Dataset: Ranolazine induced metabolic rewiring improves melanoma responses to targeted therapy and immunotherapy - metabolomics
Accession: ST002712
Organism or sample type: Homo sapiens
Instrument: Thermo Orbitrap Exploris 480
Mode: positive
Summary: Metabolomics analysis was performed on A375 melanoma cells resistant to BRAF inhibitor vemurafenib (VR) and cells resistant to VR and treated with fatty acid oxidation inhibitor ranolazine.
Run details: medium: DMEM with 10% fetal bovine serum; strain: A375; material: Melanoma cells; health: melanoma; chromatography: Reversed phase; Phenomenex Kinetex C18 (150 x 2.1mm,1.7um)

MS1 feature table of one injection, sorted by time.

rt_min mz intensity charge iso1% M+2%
1.89 259.154 1.4e5 - - -
1.89 223.169 1.1e5 - - -
1.89 271.115 1.0e5 - - -
1.89 119.528 7.9e4 - - -
1.89 403.215 6.5e4 - - -
1.89 195.102 6.1e4 - - -
1.89 327.178 5.7e4 - - -
1.89 181.988 5.6e4 - - -
1.89 116.107 5.5e4 - - -
1.89 417.212 5.5e4 - - -
1.89 279.159 5.2e4 - - -
1.89 335.147 5.0e4 - - -
1.89 127.112 4.9e5 - - -
1.89 145.122 2.7e5 - - -
1.89 112.520 1.6e5 - - -
1.89 90.008 1.6e5 - - -
1.89 132.531 1.5e5 - - -
1.89 311.146 9.8e4 - - -
1.89 271.079 7.7e4 - - -
1.89 249.170 5.0e4 - - -
1.89 231.159 4.9e4 - - -
1.89 224.992 4.5e4 - - -
1.89 183.988 3.9e4 - - -
1.90 188.201 3.3e5 - - -
1.90 81.070 2.6e5 - - -
1.90 271.151 2.2e5 - - -
1.90 171.102 1.0e5 - - -
1.90 284.058 1.0e5 - - -
1.90 325.162 8.9e4 - - -
1.90 213.149 8.8e4 - - -
1.90 341.194 7.3e4 - - -
1.90 336.202 5.7e4 - - -
1.90 120.089 5.0e4 - - -
1.90 217.180 4.5e4 - - -
1.90 243.088 6.8e5 - - -
1.90 441.246 4.3e5 1 20 -
1.90 238.141 1.4e5 - - -
1.90 401.253 1.1e5 - - -
1.90 201.112 9.7e4 - - -
1.90 321.131 8.9e4 - - -
